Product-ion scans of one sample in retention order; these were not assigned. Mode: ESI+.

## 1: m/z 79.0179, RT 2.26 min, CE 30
42.0339 15
43.0543 7
49.4993 11
52.0308 14
55.0180 15
56.9648 30
58.5045 31
61.0072 7
61.0107 41
62.0185 7
63.9977 67
67.5099 32
70.0126 52
79.0212 999

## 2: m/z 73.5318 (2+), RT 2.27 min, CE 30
50.5159 28
55.0179 34
55.0543 48
56.0496 82
57.0336 22
59.5212 50
62.0238 359
62.5243 27
71.0291 999
71.5297 107
72.0276 23
73.5318 26
78.0369 44
80.0345 44
82.0139 21
82.5371 52
91.0448 38

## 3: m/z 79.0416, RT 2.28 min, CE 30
42.0339 61
43.0542 35
52.0308 69
55.0180 63
56.9648 111
58.5046 97
61.0106 174
62.0185 28
63.9977 257
67.5099 119
70.0126 173
79.0415 999

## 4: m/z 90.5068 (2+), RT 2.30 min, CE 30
42.0339 250
44.0495 676
49.4993 47
56.9648 157
58.5045 121
61.0072 64
67.5099 101
70.0126 416
72.0808 63
72.9371 46
77.9987 594
78.5001 58
78.9989 216
79.0178 572
79.4978 51
85.0063 41
87.0040 723
87.5052 83
88.0042 999
88.5027 77
89.0018 87
97.0095 156
97.9913 46
99.5122 90
113.9636 227
115.9640 133
131.9744 64
133.9747 103

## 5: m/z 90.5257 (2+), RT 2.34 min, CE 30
42.0339 233
44.0495 770
49.4992 36
56.9648 172
58.5045 104
61.0073 70
67.5098 113
70.0126 383
72.0808 64
77.9987 627
78.5002 59
78.9989 193
79.0178 536
79.4975 45
85.0065 39
87.0040 784
87.5054 65
88.0041 999
88.5035 72
89.0017 86
95.0119 43
97.0094 130
97.9913 54
99.5121 81
113.9636 246
115.9640 136
131.9743 62
133.9747 88

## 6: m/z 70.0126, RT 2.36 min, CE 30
41.0386 88
42.0339 263
49.4993 78
56.9648 602
58.5046 664
65.5124 37
67.5099 999
70.0126 299

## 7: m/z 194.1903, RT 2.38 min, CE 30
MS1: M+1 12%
152.0703 5
194.1903 999

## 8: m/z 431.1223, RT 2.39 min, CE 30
72.0807 21
86.0963 37
143.1177 58
146.0576 27
171.1131 39
176.0680 130
228.1348 31
260.0533 21
283.1052 21
325.1157 63
351.0952 185
355.1260 50
356.1334 40
371.1275 23
383.1214 999
384.1258 140
399.1155 20
413.1317 31
414.1398 570
415.1428 65
431.1220 323

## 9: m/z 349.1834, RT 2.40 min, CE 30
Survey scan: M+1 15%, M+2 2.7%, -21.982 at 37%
349.0710 7
349.0934 6
349.1832 999
349.2725 7
349.2956 8

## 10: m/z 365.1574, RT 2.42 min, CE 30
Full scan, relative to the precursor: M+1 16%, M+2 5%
70.0653 6
86.0964 5
260.1031 5
346.2593 6
365.1572 999

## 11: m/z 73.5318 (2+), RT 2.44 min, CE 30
50.5159 39
55.0180 79
55.0544 29
56.0495 99
57.0335 28
59.5211 61
62.0238 409
62.5244 33
71.0291 999
71.5298 105
72.0276 24
73.5319 25
78.0370 42
80.0345 52
82.0138 25
82.5370 67
91.0449 26

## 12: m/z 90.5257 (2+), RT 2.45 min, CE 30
42.0339 267
44.0495 802
49.4994 40
56.9648 168
58.5046 90
61.0072 63
67.5099 68
70.0126 360
72.0806 62
77.9987 658
78.5003 66
78.9989 174
79.0178 548
79.4976 64
87.0040 858
87.5053 79
88.0042 999
88.5027 102
89.0017 93
97.0094 142
97.9914 74
98.5118 48
99.5121 87
113.9636 254
115.9641 125
116.9717 36
131.9742 75
133.9747 94

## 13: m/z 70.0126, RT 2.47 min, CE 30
41.0386 190
42.0339 397
43.0542 24
49.4993 242
56.9648 823
58.5046 796
59.0490 23
61.0073 52
67.5099 999
70.0126 378

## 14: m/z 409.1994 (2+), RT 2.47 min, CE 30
86.0965 103
116.0707 294
132.0445 60
136.0757 59
158.0273 66
158.0600 59
175.0869 200
176.0374 100
200.1403 45
208.0980 46
213.0780 60
213.1234 999
214.1264 90
240.1347 138
262.1105 71
279.1388 44
301.1178 108
304.1327 120
339.2021 115
360.1311 105
375.2049 64
403.2012 208
404.2085 47
513.2591 50
541.2776 158
542.2836 55
605.2745 242
606.2774 76

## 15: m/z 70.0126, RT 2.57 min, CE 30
41.0386 265
42.0339 405
43.0543 31
49.4994 220
56.9648 731
58.5046 750
61.0074 38
67.5099 999
70.0126 395

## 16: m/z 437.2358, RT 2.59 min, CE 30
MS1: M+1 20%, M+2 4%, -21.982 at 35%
437.0779 7
437.1101 5
437.2357 999
437.3615 6
437.3934 7

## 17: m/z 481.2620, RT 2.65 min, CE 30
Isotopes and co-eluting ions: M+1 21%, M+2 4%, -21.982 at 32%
137.0594 7
481.2616 999

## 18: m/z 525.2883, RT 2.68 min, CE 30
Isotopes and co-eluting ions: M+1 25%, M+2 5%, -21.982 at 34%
97.0284 8
525.2882 999

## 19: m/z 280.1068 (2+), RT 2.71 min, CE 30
69.0335 55
81.0699 53
84.0808 45
85.0284 43
86.0964 999
87.0441 49
87.0995 69
97.0283 61
98.9755 37
109.0651 126
120.0808 799
121.0846 97
121.1013 37
153.0914 43
158.9963 76
166.0864 104
176.0336 159
177.0536 43
178.0506 52
185.0400 70
186.0545 58
201.0070 75
214.0851 94
231.0182 150
249.0286 76
252.0756 82
291.0392 170
307.1237 60

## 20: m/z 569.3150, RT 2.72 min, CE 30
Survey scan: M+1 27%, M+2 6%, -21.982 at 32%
569.2195 30
569.3143 999
569.4960 5
569.5494 7

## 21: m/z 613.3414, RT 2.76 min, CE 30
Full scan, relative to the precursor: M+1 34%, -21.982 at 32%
612.2099 6
613.3408 999
613.5511 6
613.6024 8

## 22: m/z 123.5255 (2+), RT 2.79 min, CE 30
56.9649 99
67.0543 184
79.0543 467
81.0699 481
82.0138 455
83.0145 89
89.0148 447
90.0227 94
95.0491 100
95.0856 274
96.0445 124
98.0201 999
99.0285 79
100.0243 632
101.0083 259
101.0257 82
103.0122 93
107.0253 241
109.5277 97
112.0176 682
118.0353 125
119.0187 211
121.0229 803
123.5252 72
142.0350 226
159.0116 87
177.0225 557
195.0332 79

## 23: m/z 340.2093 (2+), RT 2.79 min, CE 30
73.0284 185
80.0543 111
86.0964 93
87.0442 57
89.0597 580
102.0674 106
110.0711 70
116.0706 999
124.0810 61
133.0860 360
137.0597 109
156.0766 83
158.1178 169
161.0594 40
175.0754 35
177.1120 104
187.0751 41
197.1286 193
207.0665 36
237.0789 36
279.1004 36
291.1028 38
309.1134 79
311.1286 52
322.2404 38
323.1240 40
340.2132 68
657.3658 87

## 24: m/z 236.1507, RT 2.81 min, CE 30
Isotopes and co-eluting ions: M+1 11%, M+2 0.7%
136.0618 739
137.0662 20
236.1507 999

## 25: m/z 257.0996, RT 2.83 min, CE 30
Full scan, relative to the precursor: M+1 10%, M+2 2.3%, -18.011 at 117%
69.0699 9
70.0653 11
72.0810 13
81.0698 8
84.0810 7
86.0965 14
95.0855 7
105.0337 13
107.0492 9
109.1010 7
110.0605 9
116.0708 17
131.0493 10
136.0615 8
151.0389 6
155.1068 8
168.1386 8
171.0629 5
186.1487 7
204.0509 9
235.0448 6
239.1264 6
239.1762 13
257.0998 999

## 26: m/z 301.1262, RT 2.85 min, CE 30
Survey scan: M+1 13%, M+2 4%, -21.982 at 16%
70.0651 6
86.0964 7
130.0652 5
144.0811 12
167.0702 8
215.0877 8
255.1142 9
256.1908 12
259.1092 5
301.1256 999

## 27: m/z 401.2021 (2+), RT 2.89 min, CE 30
84.0807 641
116.0707 297
130.0652 243
159.0917 312
187.0874 93
202.0607 103
213.1236 999
214.1267 168
235.0288 88
235.1316 132
240.1359 144
249.1509 112
253.0391 180
281.1477 113
295.1438 151
304.1331 214
312.0998 109
327.1224 107
339.2035 271
375.2055 134
384.1290 205
403.2014 518
404.2065 110
497.2932 93
525.2831 127
561.2866 142
589.2811 446
590.2847 150

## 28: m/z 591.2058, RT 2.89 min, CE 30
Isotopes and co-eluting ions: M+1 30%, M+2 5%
84.0808 29
89.0596 5
95.0105 10
112.0131 6
113.0210 13
131.0494 6
132.0843 40
133.0856 5
185.0417 25
201.0369 67
202.0594 9
203.0521 61
217.0479 7
232.0708 167
233.0781 62
381.1301 75
382.1334 9
411.1386 8
591.2051 999

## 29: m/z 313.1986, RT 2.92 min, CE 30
120.0805 11
127.0005 25
137.0593 15
151.0755 44
181.0737 85
189.0916 30
227.0796 49
269.0898 492
270.0925 45
313.1988 999

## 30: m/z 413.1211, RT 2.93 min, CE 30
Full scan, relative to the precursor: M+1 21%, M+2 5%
84.0812 7
152.0567 35
216.0393 10
413.1206 999

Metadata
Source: Medicago sativa (alfalfa silage)
MS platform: Thermo Orbitrap Exploris 120
Study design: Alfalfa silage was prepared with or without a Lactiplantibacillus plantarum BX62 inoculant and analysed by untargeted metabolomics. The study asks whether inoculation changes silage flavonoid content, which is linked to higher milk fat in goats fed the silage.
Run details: treatment: Lactiplantibacillus plantarum BX62 inoculation; material: alfalfa silage; method: positive mode; factor: BX62 inoculation; sample source: BX62 Silage
Dataset: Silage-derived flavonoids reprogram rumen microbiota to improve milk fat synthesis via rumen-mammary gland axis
